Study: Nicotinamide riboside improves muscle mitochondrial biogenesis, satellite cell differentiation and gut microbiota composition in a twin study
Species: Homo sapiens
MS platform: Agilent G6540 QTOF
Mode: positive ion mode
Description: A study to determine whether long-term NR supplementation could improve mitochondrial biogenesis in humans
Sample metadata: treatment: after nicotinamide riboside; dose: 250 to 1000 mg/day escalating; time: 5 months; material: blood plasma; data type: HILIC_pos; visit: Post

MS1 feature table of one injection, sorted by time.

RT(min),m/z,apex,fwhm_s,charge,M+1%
8.50,195.185,5.8e2,22,-,-
8.50,364.341,5.7e2,35,-,-
8.50,251.186,4.1e2,5,-,-
8.51,203.064,5.0e2,10,-,-
8.51,90.935,4.4e2,21,-,-
8.52,165.112,5.4e2,12,-,-
8.54,322.284,4.8e2,22,-,-
8.54,675.676,4.5e2,31,-,-
8.55,222.112,9.3e2,20,-,-
8.55,239.148,4.0e2,12,-,-
8.56,136.111,9.4e2,6,-,-
8.56,428.332,6.0e2,7,-,-
8.58,132.102,1.1e3,9,-,-
8.58,244.192,8.2e2,21,-,-
8.59,614.477,4.0e2,6,-,-
8.60,90.935,6.5e2,4,-,-
8.60,266.222,4.7e2,7,-,-
8.60,312.363,4.3e2,13,-,-
8.60,178.123,4.2e2,8,-,-
8.61,225.129,5.3e2,5,-,-
8.62,227.176,6.5e2,17,-,-
8.62,243.287,4.9e2,6,-,-
8.64,336.320,7.8e2,7,-,-
8.64,123.084,7.0e2,14,-,-
8.64,229.198,6.1e2,16,-,-
8.64,527.434,4.7e2,34,-,-
8.65,142.096,5.0e2,14,-,-
8.65,199.145,4.6e2,5,-,-
8.66,437.345,7.8e2,35,-,-
8.66,664.462,6.1e2,4,-,-
8.66,142.098,5.7e2,9,-,-
8.66,325.202,4.9e2,6,-,-
8.66,350.890,4.1e2,13,-,-
8.67,272.234,6.5e2,6,-,-
8.67,211.003,3.9e2,28,-,-
8.68,193.973,7.5e2,24,-,-
8.68,225.131,6.6e2,13,-,-
8.68,199.130,6.1e2,14,-,-
8.71,538.539,3.9e2,15,-,-
8.72,336.324,7.0e2,23,-,-
8.72,540.444,6.2e2,6,-,-
8.73,124.040,5.0e2,16,-,-
8.73,565.566,4.8e2,50,-,-
8.73,369.383,4.4e2,23,-,-
8.73,137.070,4.1e2,5,-,-
8.74,496.420,6.9e2,20,-,-
8.74,226.159,5.0e2,16,-,-
8.74,584.474,4.0e2,6,-,-
8.76,182.987,8.5e2,4,-,-
8.76,227.173,7.5e2,7,-,-
8.76,214.254,5.2e2,8,-,-
8.77,152.118,1.0e3,5,-,-
8.77,437.348,6.9e2,10,-,-
8.77,358.099,4.3e2,5,-,-
8.78,218.983,7.8e2,10,-,-
8.78,151.035,6.1e2,7,-,-
8.78,439.381,5.7e2,22,-,-
8.78,279.158,5.5e2,7,-,-
8.78,123.055,4.4e2,9,-,-
8.80,143.117,6.6e2,19,-,-
8.80,239.084,5.4e2,4,-,-
8.80,271.915,4.7e2,5,-,-
8.82,237.232,6.5e2,22,-,-
8.82,203.064,5.0e2,9,-,-
8.83,165.111,5.9e2,10,-,-
8.83,483.409,4.9e2,6,-,-
8.83,325.205,3.9e2,15,-,-
8.84,556.441,6.6e2,13,-,-
8.84,298.876,4.1e2,5,-,-
8.84,226.180,3.9e2,4,-,-
8.85,395.357,4.7e2,9,-,-
8.85,600.469,4.0e2,30,-,-
8.85,358.091,3.9e2,9,-,-
8.87,322.285,4.9e2,18,-,-
8.89,145.985,5.7e2,13,-,-
8.90,199.131,5.0e2,9,-,-
8.90,275.933,5.0e2,15,-,-
8.91,136.930,5.1e2,9,-,-
8.91,308.293,5.1e2,19,-,-
8.91,380.338,4.4e2,7,-,-
8.92,496.424,6.4e2,6,-,-
8.92,316.322,5.8e2,6,-,-
8.92,255.941,4.6e2,5,-,-
8.94,162.126,5.6e2,7,-,-
8.94,422.327,4.3e2,8,-,-
8.95,227.174,6.2e2,13,-,-
8.95,146.079,4.2e2,8,-,-
8.96,394.353,1.1e3,45,-,-
8.96,428.336,6.3e2,7,-,-
8.96,312.361,6.3e2,17,-,-
8.96,226.157,5.3e2,5,-,-
8.99,222.112,6.6e2,9,-,-
9.00,90.935,5.1e2,9,-,-
9.01,64.015,1.0e3,12,-,-
9.03,239.147,4.1e2,8,-,-
9.04,408.368,7.7e2,17,-,-
9.04,229.198,5.6e2,42,-,-
9.04,614.484,5.6e2,18,-,-
9.05,468.390,8.1e2,26,-,-
9.05,279.157,6.8e2,6,-,-
9.06,168.122,7.4e2,10,-,-
9.06,527.434,4.7e2,11,-,-
9.07,104.071,8.5e2,4,-,-
9.07,226.182,5.5e2,10,-,-
9.08,340.349,4.7e2,17,-,-
9.09,225.131,7.8e2,15,-,-
9.09,272.230,6.0e2,9,-,-
9.10,393.289,5.3e2,27,-,-
9.11,193.142,7.5e2,15,-,-
9.13,208.133,6.5e2,24,-,-
9.14,380.336,7.5e2,6,-,-
9.14,172.955,5.9e2,15,-,-
9.14,419.313,3.8e2,11,-,-
9.15,193.143,6.3e2,4,-,-
9.15,218.982,5.9e2,17,-,-
9.15,237.231,5.3e2,4,-,-
9.15,111.055,5.0e2,6,-,-
9.16,169.085,5.1e2,4,-,-
9.17,84.959,4.1e2,8,-,-
9.17,385.349,3.8e2,6,-,-
9.18,142.098,6.6e2,9,-,-
9.18,199.129,5.6e2,6,-,-
9.20,123.055,5.7e2,12,-,-
9.20,570.454,5.1e2,6,-,-
9.20,182.137,4.3e2,9,-,-
9.21,162.126,4.6e2,7,-,-
9.21,255.944,4.2e2,16,-,-
9.22,239.149,4.4e2,10,-,-
9.22,147.056,4.0e2,9,-,-
9.22,322.287,3.9e2,6,-,-
9.25,308.294,5.0e2,7,-,-
9.25,243.287,4.4e2,46,-,-
9.26,244.191,8.2e2,29,-,-
9.26,136.112,7.3e2,7,-,-
9.27,316.320,4.2e2,7,-,-
9.27,538.539,4.0e2,6,-,-
9.28,165.112,6.7e2,2,-,-
9.28,157.170,5.1e2,13,-,-
9.28,658.510,4.4e2,35,-,-
9.29,364.342,6.1e2,8,-,-
9.29,614.482,4.8e2,7,-,-
9.30,203.064,4.8e2,21,-,-
9.32,145.985,5.9e2,13,-,-
9.33,212.146,7.0e2,5,-,-
9.33,235.092,5.7e2,12,-,-
9.34,195.185,5.9e2,24,-,-
9.34,408.363,5.7e2,6,-,-
9.34,424.364,5.1e2,19,-,-
9.34,372.346,4.0e2,10,-,-
9.36,199.131,7.0e2,8,-,-
9.37,218.984,7.7e2,26,-,-
9.37,227.174,6.6e2,21,-,-
9.38,139.049,4.4e2,6,-,-
9.38,540.441,4.2e2,9,-,-
9.39,279.158,5.9e2,13,-,-
9.39,237.233,4.6e2,15,-,-
9.40,428.339,6.2e2,6,-,-
9.40,112.041,5.6e2,6,-,-
9.40,346.009,5.1e2,12,-,-
9.40,239.148,5.0e2,5,-,-
9.40,214.182,4.3e2,7,-,-
9.40,600.468,3.9e2,23,-,-
9.41,142.096,7.1e2,7,-,-
9.41,124.039,5.7e2,18,-,-
9.41,452.393,4.7e2,14,-,-
9.41,136.931,4.4e2,24,-,-
9.41,377.325,3.9e2,6,-,-
9.42,226.160,7.5e2,6,-,-
9.42,146.078,6.1e2,5,-,-
9.42,226.179,5.5e2,7,-,-
9.42,111.055,4.8e2,15,-,-
9.42,422.330,4.5e2,5,-,-
9.42,211.088,4.3e2,12,-,-
9.43,350.322,5.3e2,4,-,-
9.43,308.292,3.9e2,6,-,-
9.43,540.447,3.9e2,36,-,-
9.44,496.420,6.6e2,31,-,-
9.46,226.183,6.8e2,6,-,-
9.47,90.934,5.6e2,15,-,-
9.47,234.956,4.3e2,5,-,-
9.47,156.111,3.9e2,4,-,-
9.48,182.985,1.3e3,77,-,-
9.49,251.186,6.3e2,4,-,-
9.49,350.327,6.0e2,21,-,-
9.49,103.050,4.5e2,31,-,-
9.51,512.412,6.0e2,6,-,-
9.51,166.121,4.5e2,16,-,-
9.52,408.365,7.2e2,5,-,-
9.52,199.130,5.5e2,3,-,-
9.52,181.172,4.4e2,4,-,-
9.52,284.293,4.3e2,5,-,-
9.53,316.323,5.0e2,14,-,-
9.53,358.092,4.0e2,6,-,-
9.55,84.959,4.5e2,4,-,-
9.56,208.133,8.2e2,9,-,-
9.56,408.369,6.9e2,13,-,-
9.56,239.082,5.2e2,6,-,-
9.56,193.930,4.7e2,11,-,-
9.57,212.143,4.9e2,3,-,-
9.58,235.091,4.2e2,6,-,-
9.58,393.292,3.9e2,13,-,-
9.59,437.340,7.0e2,9,-,-
9.60,135.045,4.0e2,6,-,-
9.61,395.167,5.1e2,6,-,-
9.61,364.343,4.3e2,20,-,-
9.62,384.347,9.8e2,10,-,-
9.62,243.287,4.5e2,5,-,-
9.64,279.157,5.5e2,6,-,-
9.65,115.087,3.8e2,5,-,-
9.68,512.414,4.4e2,13,-,-
9.68,239.083,4.1e2,7,-,-
9.68,614.484,4.1e2,26,-,-
9.69,125.107,2.1e3,4,-,-
9.69,157.169,5.6e2,13,-,-
9.70,111.055,7.4e2,5,-,-
9.70,675.674,4.1e2,26,-,-
9.71,235.093,7.2e2,4,-,-
9.71,398.373,4.1e2,7,-,-
9.71,166.122,4.1e2,4,-,-
9.71,291.908,3.9e2,4,-,-
9.72,199.132,5.6e2,10,-,-
9.72,279.160,4.5e2,6,-,-
9.72,150.112,4.1e2,7,-,-
9.72,322.284,4.0e2,9,-,-
9.73,393.289,5.4e2,17,-,-
9.73,556.442,4.7e2,31,-,-
9.73,203.065,4.1e2,14,-,-
9.73,273.252,4.0e2,9,-,-
9.74,325.202,5.0e2,3,-,-
9.75,239.149,5.8e2,6,-,-
9.75,251.185,5.3e2,12,-,-
9.75,114.091,4.3e2,14,-,-
9.76,193.930,6.3e2,11,-,-
9.76,143.118,6.2e2,9,-,-
9.76,424.363,5.2e2,11,-,-
9.76,565.565,4.9e2,10,-,-
9.77,422.326,5.6e2,13,-,-
9.79,384.350,8.9e2,7,-,-
9.80,408.364,4.7e2,5,-,-
9.80,211.086,4.2e2,7,-,-
9.81,137.071,4.9e2,22,-,-
9.81,212.145,4.9e2,6,-,-
9.81,218.986,4.8e2,5,-,-
9.81,272.231,4.6e2,5,-,-
9.81,291.905,4.1e2,7,-,-
9.82,226.159,4.8e2,23,-,-
9.82,111.055,4.6e2,6,-,-
9.83,383.399,2.6e3,105,-,-
9.84,145.077,7.9e2,5,-,-
9.84,227.173,4.8e2,4,-,-
9.84,229.198,4.8e2,10,-,-
9.84,195.185,4.6e2,7,-,-
9.85,384.346,7.3e2,16,-,-
9.85,279.161,6.3e2,8,-,-
9.85,226.179,6.0e2,6,-,-
9.87,614.481,4.0e2,7,-,-
9.88,364.339,4.7e2,13,-,-
9.88,358.369,4.0e2,13,-,-
9.90,239.080,3.9e2,3,-,-
9.91,199.130,7.7e2,4,-,-
9.91,422.329,4.2e2,11,-,-
9.92,382.379,1.2e3,38,-,-
9.93,227.177,5.5e2,4,-,-
9.93,350.328,5.0e2,20,-,-
9.95,312.362,4.5e2,11,-,-
9.95,413.266,4.1e2,24,-,-
9.96,123.055,5.2e2,15,-,-
9.96,452.392,4.2e2,21,-,-
9.97,229.197,4.7e2,8,-,-
9.97,281.196,3.9e2,7,-,-
9.97,556.442,3.9e2,6,-,-
9.98,279.157,6.2e2,4,-,-
9.98,151.035,5.7e2,6,-,-
9.98,439.379,4.0e2,26,-,-
10.00,123.088,4.6e2,10,-,-
10.00,496.422,4.1e2,9,-,-
10.01,295.210,8.3e2,9,-,-
10.01,223.154,7.0e2,7,-,-
10.01,112.040,6.2e2,18,-,-
10.03,512.416,5.3e2,13,-,-
10.03,336.326,5.2e2,4,-,-
10.03,468.388,4.1e2,10,-,-
10.03,266.224,4.1e2,15,-,-
10.04,225.133,7.5e2,12,-,-
10.04,199.129,6.9e2,8,-,-
10.05,392.288,2.6e3,69,-,-
10.05,322.284,5.5e2,5,-,-
10.05,157.133,4.3e2,21,-,-
10.06,119.090,1.2e3,15,-,-
10.07,103.050,7.0e2,12,-,-
10.07,179.126,5.5e2,5,-,-
10.07,89.060,3.9e2,6,-,-
10.08,203.064,6.1e2,11,-,-
10.08,218.985,5.1e2,11,-,-
10.08,243.288,5.0e2,10,-,-
10.09,223.115,5.4e2,6,-,-
10.09,496.420,5.1e2,5,-,-
10.09,137.070,4.9e2,9,-,-
10.09,226.181,4.2e2,12,-,-
10.10,336.322,8.6e2,5,-,-
10.10,225.129,4.4e2,7,-,-
10.11,199.135,6.0e2,4,-,-
10.11,316.321,5.8e2,9,-,-
10.11,152.099,4.3e2,8,-,-
10.11,111.055,4.1e2,4,-,-
10.12,208.133,9.4e2,12,-,-
10.12,124.039,4.3e2,14,-,-
10.12,300.201,4.3e2,6,-,-
10.13,279.157,4.2e2,6,-,-
10.13,483.408,3.9e2,9,-,-
10.14,435.322,1.0e3,9,-,-
10.14,227.175,5.8e2,23,-,-
10.14,148.111,4.5e2,10,-,-
10.14,123.087,4.2e2,4,-,-
10.15,124.086,9.6e2,11,-,-
10.15,340.351,4.9e2,10,-,-
10.15,708.514,4.2e2,11,1,61
10.16,145.985,6.0e2,32,-,-
10.16,380.336,5.3e2,25,-,-
10.16,214.255,5.0e2,4,-,-
10.16,211.086,4.0e2,10,-,-
10.17,214.252,6.1e2,6,-,-
10.17,369.384,4.9e2,26,-,-
10.17,419.316,3.9e2,19,-,-
10.18,468.388,4.3e2,6,-,-
10.19,384.348,8.0e2,16,-,-
10.19,312.238,4.0e2,10,-,-
10.20,177.957,6.5e2,9,-,-
10.20,196.150,3.9e2,5,-,-
10.23,213.146,4.5e2,6,-,-
10.23,185.129,4.0e2,18,-,-
10.24,384.402,7.5e2,26,-,-
10.24,310.310,5.0e2,15,-,-
10.24,393.288,4.1e2,6,-,-
10.25,182.138,5.6e2,8,-,-
10.25,675.675,4.2e2,32,-,-
10.26,196.125,5.9e2,15,-,-
10.26,308.274,4.7e2,4,-,-
10.30,123.056,5.2e2,10,-,-
10.30,213.101,4.0e2,4,-,-
10.30,322.282,4.0e2,8,-,-
10.31,239.080,5.7e2,4,-,-
10.32,112.039,7.0e2,7,-,-
10.32,256.176,6.2e2,12,-,-
10.32,257.221,4.1e2,7,-,-
10.33,209.138,8.2e2,20,-,-
10.34,165.112,9.6e2,5,-,-
10.34,526.436,8.4e2,4,-,-
10.34,155.081,5.8e2,21,-,-
10.36,226.183,6.4e2,5,-,-
10.38,208.134,7.8e2,9,-,-
10.38,312.362,6.6e2,9,-,-
10.38,196.129,6.2e2,7,-,-
10.38,350.326,6.1e2,16,-,-
10.38,266.222,4.1e2,9,-,-
10.39,281.196,7.8e2,15,-,-
10.39,225.130,5.7e2,7,-,-
10.39,124.040,4.9e2,7,-,-
10.39,614.483,4.0e2,7,-,-
10.40,109.076,1.2e3,7,-,-
10.40,123.084,6.1e2,6,-,-
10.40,340.352,5.0e2,13,-,-
10.40,395.167,4.4e2,9,-,-
10.40,177.957,4.1e2,3,-,-
10.41,123.086,4.8e2,13,-,-
10.41,316.320,4.2e2,32,-,-
10.42,273.253,5.1e2,9,-,-
10.42,468.389,4.6e2,15,-,-
10.44,104.070,7.7e2,4,-,-
10.45,212.147,8.1e2,8,-,-
10.45,196.154,6.0e2,10,-,-
10.46,123.055,5.6e2,15,-,-
10.46,197.128,5.2e2,7,-,-
10.46,128.082,4.3e2,7,-,-
10.48,281.193,7.3e2,10,-,-
10.48,422.325,4.4e2,4,-,-
10.50,394.165,1.3e3,37,-,-
10.50,142.098,7.7e2,3,-,-
10.50,165.110,6.2e2,5,-,-
10.50,556.439,5.7e2,5,-,-
10.50,214.253,5.4e2,7,-,-
10.50,428.332,5.1e2,4,-,-
10.50,183.112,4.1e2,10,-,-
10.51,149.023,9.8e2,16,-,-
10.51,256.174,5.4e2,9,-,-
10.52,291.906,4.2e2,7,-,-
10.52,296.213,4.2e2,6,-,-
10.53,209.140,8.1e2,6,-,-
10.53,143.117,5.1e2,24,-,-
10.54,309.227,9.9e2,32,-,-
10.54,150.113,9.0e2,12,-,-
10.54,117.091,4.3e2,8,-,-
10.55,251.185,1.1e3,29,-,-
10.55,393.289,5.1e2,3,-,-
10.56,152.118,1.2e3,37,-,-
10.56,225.134,7.0e2,4,-,-
10.56,395.166,4.7e2,10,-,-
10.57,237.232,7.3e2,7,-,-
10.58,155.080,4.0e2,4,-,-
10.59,89.060,7.7e2,12,-,-
